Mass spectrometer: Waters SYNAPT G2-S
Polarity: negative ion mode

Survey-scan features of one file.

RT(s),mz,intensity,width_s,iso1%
412,514.550,3.0e3,4,-
413,515.379,2.0e4,6,-
413,515.166,1.4e4,4,-
413,515.205,1.1e4,4,-
413,516.367,9.4e3,4,-
413,516.415,7.5e3,3,-
413,515.510,6.9e3,4,-
414,582.271,1.4e5,4,26
414,650.258,2.0e4,4,30
414,1119.541,1.3e4,6,57
414,1187.529,5.0e3,4,59
415,718.245,8.7e3,4,37
415,786.232,4.4e3,4,41
418,510.252,1.4e4,5,27
419,496.273,1.1e5,4,23
419,564.260,1.1e4,4,28
419,566.275,6.2e3,8,27
419,397.061,4.8e3,6,20
421,369.228,1.0e5,4,18
421,437.215,2.9e4,4,24
421,505.202,5.4e3,4,28
421,573.189,3.3e3,4,28
422,583.311,4.7e3,4,39
423,554.314,7.8e3,5,35
424,496.273,5.6e4,5,-
424,731.383,4.8e3,3,40
424,556.328,3.1e3,4,27
425,487.236,6.3e4,4,22
425,509.218,1.4e4,4,26
425,248.960,3.2e3,57,-
425,577.206,2.9e3,4,29
426,561.309,1.8e4,10,29
426,529.283,4.1e3,5,24
427,528.299,8.2e3,5,30
427,165.979,7.4e3,5,-
430,112.986,4.3e3,57,-
432,464.300,6.6e3,4,36
432,532.290,3.0e3,4,39
433,269.045,5.5e3,4,15
433,369.227,5.0e3,5,19
433,174.956,4.9e3,56,-
434,515.268,2.0e4,4,30
434,583.254,3.3e3,5,32
435,517.282,1.5e4,5,27
437,661.358,3.4e3,4,37
438,498.289,5.2e5,5,25
438,566.276,5.1e4,5,25
438,634.263,8.5e3,6,29
438,702.250,5.5e3,5,31
438,1019.565,3.3e3,5,51
438,770.237,3.3e3,5,37
439,295.608,5.7e3,9,30
441,481.207,7.2e3,5,21
441,543.298,5.5e3,5,31
441,503.188,3.0e3,5,-
442,649.357,4.1e3,5,40
443,517.316,9.9e3,4,31
443,585.303,7.1e3,4,30
446,531.298,3.7e4,6,27
446,407.279,8.7e3,4,25
446,599.285,5.4e3,7,26
446,554.314,4.3e3,5,41
446,369.227,3.2e3,6,17
446,475.266,3.1e3,4,-
448,285.126,5.8e3,4,14
448,242.176,4.0e3,3,-
449,313.119,4.4e3,6,14
450,556.330,3.3e3,8,37
450,661.358,3.2e3,5,-
452,553.337,6.7e3,5,-
453,478.262,4.6e3,5,24
455,296.616,8.6e4,10,31
455,616.221,1.2e4,10,33
456,501.321,2.3e4,3,29
456,329.233,1.2e4,4,20
456,568.330,6.5e3,5,39
456,397.220,3.6e3,4,17
457,569.308,1.4e4,4,32
457,421.220,7.4e3,3,23
457,487.305,3.4e3,4,32
458,353.233,2.0e4,3,22
459,447.133,2.4e4,4,18
460,407.279,7.3e4,5,23
460,475.266,2.5e4,5,26
460,464.300,2.3e4,6,32
460,543.254,5.9e3,5,35
460,532.287,5.0e3,5,27
460,515.298,4.3e3,8,35
460,611.241,3.8e3,5,33
461,647.341,8.4e3,5,35
461,715.328,3.3e3,5,39
463,545.314,7.6e4,5,27
463,613.301,8.9e3,5,28
464,419.205,1.6e4,5,-
464,315.196,1.5e4,5,-
464,333.207,1.3e4,5,-
464,351.217,8.6e3,5,18
464,271.207,7.1e3,5,-
465,453.285,9.5e3,4,-
465,611.242,3.3e3,4,-
467,317.212,3.1e3,3,-
470,443.170,3.9e3,4,26
471,405.264,2.5e5,5,21
471,835.531,2.9e4,4,48
471,473.251,2.7e4,5,28
471,659.342,9.4e3,5,37
471,465.238,5.9e3,4,-
471,903.517,5.6e3,6,-
471,541.238,5.1e3,5,-
471,813.549,4.1e3,4,-
471,833.516,3.2e3,6,65
472,407.279,8.2e5,4,21
472,475.267,1.7e5,4,23
472,837.546,6.5e4,4,47
472,453.285,6.3e4,4,22
472,543.253,2.1e4,5,28
472,611.241,1.1e4,5,28
472,906.538,6.0e3,4,-
472,315.196,4.8e3,4,-
472,679.228,4.2e3,8,24
472,503.267,4.1e3,4,-
472,537.237,3.5e3,7,-
472,271.206,3.5e3,6,-
474,329.233,3.3e3,6,-
480,405.264,6.6e4,4,20
480,473.251,2.1e4,4,25
480,293.179,9.1e3,5,15
480,541.238,5.4e3,4,23
480,451.269,4.8e3,4,32
481,267.114,4.7e3,4,-
482,269.131,1.0e4,10,15
485,515.303,3.4e4,4,28
485,583.290,4.7e3,5,27
486,501.321,1.2e4,6,33
486,569.309,3.4e3,6,-
489,391.285,4.2e3,3,-
490,251.132,4.2e3,5,15
491,405.264,1.0e5,4,22
491,473.252,4.3e4,4,23
491,451.270,3.2e4,4,28
491,541.239,7.7e3,4,28
491,609.226,3.9e3,4,-
493,209.155,2.9e4,5,-
493,321.132,2.0e4,5,-
493,253.145,5.9e3,5,-
496,617.274,4.3e3,5,-
496,547.280,3.4e3,7,-
497,411.305,2.7e5,3,22
497,815.566,1.1e5,3,49
497,479.292,1.7e4,6,-
497,909.559,4.2e3,5,-
497,1193.871,3.3e3,4,41
497,818.575,3.1e3,3,-
498,407.280,1.9e6,4,22
498,837.548,2.3e5,3,47
498,475.267,1.1e5,6,25
498,543.254,1.7e4,7,26
498,905.535,1.4e4,4,48
498,453.285,9.4e3,4,24
498,1188.838,6.2e3,4,74
498,611.242,6.2e3,7,28
498,547.197,5.6e3,4,37
498,465.238,5.6e3,4,32
498,1164.839,5.5e3,4,61
498,443.256,4.0e3,4,-
498,492.256,3.5e3,4,-
499,617.294,3.3e3,4,-
499,679.230,2.9e3,7,22
501,261.115,3.9e3,4,25
501,293.086,3.8e3,4,27
503,395.310,2.5e5,4,21
503,391.285,6.5e4,4,23
503,463.297,5.9e4,4,23
503,441.315,1.9e4,4,27
503,459.272,1.6e4,4,-
503,455.241,1.1e4,7,22
503,531.284,8.4e3,4,30
503,599.271,5.0e3,4,-
507,295.158,3.9e3,6,-
509,267.114,1.1e4,4,-
510,499.306,1.4e4,5,28
510,529.257,2.9e3,4,27
511,265.148,1.6e5,5,11
511,333.135,5.7e3,6,17
511,631.348,4.9e3,4,43
512,595.289,1.1e4,5,27
513,643.288,5.2e3,5,30
513,452.278,3.1e3,17,26
514,619.289,1.1e5,4,26
514,687.276,5.2e3,4,33
514,408.221,5.2e3,4,-
515,297.153,1.1e4,7,14
515,281.140,3.4e3,4,-
515,481.257,2.9e3,7,29
516,267.114,1.4e4,5,-
520,321.210,7.0e3,5,21
521,374.245,4.2e5,4,19
521,420.250,1.1e4,4,-
521,629.332,5.5e3,4,-
522,389.269,6.0e3,3,-
523,469.257,1.4e4,5,22
524,251.129,4.8e3,4,-
524,467.308,3.0e3,20,-
526,277.184,1.4e5,17,12
526,309.174,1.5e4,6,16
526,621.303,7.5e3,6,30
526,345.172,6.0e3,12,16
527,555.272,1.7e5,5,25
527,507.272,3.0e4,6,22
527,623.259,7.6e3,5,31
529,531.273,6.2e3,5,29
529,631.348,3.9e3,4,-
531,386.237,3.4e4,5,19
531,279.164,8.7e3,8,16
531,434.236,5.1e3,5,29
532,385.223,7.5e3,4,-
533,410.237,1.6e4,4,25
534,353.200,1.3e4,5,16
534,275.169,7.8e3,15,17
534,432.221,5.5e3,4,25
535,571.288,7.6e4,4,23
535,507.272,1.9e4,5,26
535,431.184,1.0e4,4,-
535,639.276,2.9e3,4,-
536,645.325,3.3e4,7,28
536,597.304,3.4e3,7,-
537,311.168,4.2e4,8,16
537,568.267,1.2e4,5,29
537,520.267,1.2e4,5,24
538,804.573,2.4e4,179,-
538,830.589,2.1e4,179,-
538,397.226,9.3e3,6,23
538,544.267,6.5e3,5,39
538,477.304,3.8e3,65,-
540,829.575,5.3e3,148,-
541,803.562,1.6e4,107,-
541,854.589,1.5e4,106,49
542,483.272,1.5e5,5,19
542,551.259,5.7e3,5,29
542,441.252,4.8e3,5,21
542,255.233,4.2e3,6,23
543,359.223,3.0e3,4,-
544,597.303,6.8e3,6,34
545,826.558,4.8e4,158,-
545,802.559,3.5e4,108,-
545,852.574,7.4e3,177,52
546,362.237,1.7e4,4,20
547,489.214,4.3e3,6,26
547,557.288,3.6e3,4,-
548,421.226,1.4e5,6,18
549,395.310,1.4e5,5,22
549,463.297,2.2e4,5,-
549,441.316,1.1e4,5,-
549,391.285,7.7e3,5,-
549,531.284,3.1e3,5,-
551,483.272,6.3e4,6,19
551,294.089,3.3e3,6,-
552,293.179,3.8e4,7,14
552,509.288,2.8e4,6,26
552,827.562,2.2e4,159,-
552,498.262,1.2e4,5,24
553,291.200,8.3e4,14,15
553,359.187,2.9e3,15,-
554,279.196,1.9e4,4,-
554,586.313,7.2e3,4,-
554,347.184,6.2e3,5,-
554,794.567,4.1e3,99,-
554,546.282,3.9e3,5,28
554,570.283,3.3e3,5,-
555,388.252,7.9e3,5,23
556,294.089,4.1e3,8,-
556,585.303,3.5e3,6,-
557,395.310,2.7e5,4,20
557,325.184,2.9e4,10,18
557,463.297,2.0e4,4,29
557,391.285,1.2e4,5,-
557,394.304,5.7e3,4,-
557,535.227,3.7e3,4,-
558,874.488,3.7e3,89,-
558,512.301,3.3e3,4,-
558,502.289,3.0e3,25,-
559,293.086,2.2e4,8,-
559,498.263,3.0e3,5,-
562,828.570,1.4e4,158,-
562,539.298,5.8e3,19,26
562,898.488,4.9e3,85,-
562,480.308,2.9e3,30,29
563,497.287,8.2e3,6,24
564,496.268,5.9e3,5,-
564,673.355,3.0e3,11,33
565,337.205,7.5e3,5,20
566,293.086,1.4e4,4,-
566,522.283,1.3e4,6,28
566,876.501,3.1e3,54,-
569,553.314,1.2e4,17,29
569,450.262,4.6e3,6,-
569,281.212,3.8e3,4,-
571,116.929,1.1e4,104,-
571,307.195,6.2e3,7,22
571,538.314,4.4e3,7,17
571,653.300,3.6e3,8,32
571,632.319,3.4e3,5,26
573,753.381,1.3e4,14,43
573,533.291,5.6e3,72,-
573,381.231,4.6e3,6,20
575,524.278,1.2e5,4,23
575,624.203,8.9e3,4,41
575,592.265,6.6e3,4,33
575,327.233,4.1e3,4,-
576,544.265,3.9e3,4,-
576,317.213,3.7e3,5,-
577,500.278,1.7e5,4,21
577,476.278,5.6e4,4,21
577,600.203,1.4e4,4,41
577,612.329,1.3e4,4,36
577,303.233,9.7e3,5,21
577,568.265,6.9e3,4,36
577,576.204,5.5e3,3,39
577,552.309,5.1e3,4,-
577,425.257,2.9e3,5,29
578,339.200,1.1e4,11,22
578,279.233,5.8e3,6,19
578,683.341,5.0e3,15,43
579,599.320,1.9e5,8,23
579,564.330,1.0e5,4,24
579,504.309,4.2e4,4,26
579,588.330,3.5e4,4,28
579,528.309,1.8e4,5,27
579,636.259,1.1e4,4,41
579,660.260,4.5e3,5,-
581,305.216,4.7e4,18,15
581,524.278,2.5e4,5,29
581,303.200,3.6e3,16,19
582,697.356,1.9e4,15,31
582,807.392,5.4e3,19,40
584,612.330,7.9e3,5,-
584,552.309,3.9e3,5,-
584,351.221,3.0e3,7,-
585,500.278,2.9e4,5,-
585,511.303,7.7e3,7,29
585,390.268,6.1e3,6,21
585,600.203,3.3e3,5,-
585,821.409,3.1e3,21,44
586,476.278,4.9e4,4,21
586,576.203,4.8e3,4,-
586,544.265,3.4e3,4,-
587,526.293,1.9e4,4,26
587,588.330,9.4e3,4,31
587,751.367,5.3e3,16,43
588,564.330,5.2e4,4,24
588,504.309,3.0e4,4,23
588,636.260,7.1e3,4,32
588,765.382,3.1e3,16,45
589,501.099,3.7e3,5,24
589,567.330,3.0e3,49,-
590,295.228,7.6e4,6,17
591,363.215,6.5e3,5,21
591,277.217,4.8e3,4,-
592,221.155,5.4e3,5,-
593,723.372,5.0e3,22,50
595,319.228,1.2e4,5,-
595,511.304,9.0e3,7,26
595,552.273,8.4e3,4,-
595,502.293,7.2e3,6,23
598,528.273,1.9e4,4,-
598,452.278,1.6e4,5,21
598,297.243,7.3e3,5,-
598,590.345,6.3e3,4,34
598,530.324,3.2e3,5,-
599,460.283,4.1e3,4,-
599,293.212,3.1e3,8,-
600,540.330,3.7e4,4,22
600,480.309,1.7e4,4,21
600,343.228,1.1e4,4,23
600,612.260,4.1e3,4,42
601,797.536,3.8e3,79,-
602,584.320,5.2e3,5,27
606,319.230,3.6e4,8,18
606,387.216,3.1e3,5,-
609,452.278,2.8e5,4,18
609,552.203,5.6e4,4,32
609,520.265,1.0e4,4,-
610,478.293,2.2e4,4,23
610,578.219,4.4e3,5,45
611,612.260,3.0e4,5,35
611,255.233,1.4e4,7,16
611,960.634,9.8e3,5,50
611,608.318,4.5e3,6,30
612,540.330,5.8e5,5,23
612,480.309,3.6e5,5,20
612,494.361,1.6e4,18,31
612,1035.660,1.2e4,3,-
612,796.533,7.8e3,83,-
613,566.346,1.3e4,4,29
613,506.324,5.9e3,6,22
613,594.286,3.7e3,19,-
614,528.309,1.3e4,5,30
614,610.335,3.1e3,6,26
619,379.315,3.2e4,4,23
619,866.461,4.8e3,90,-
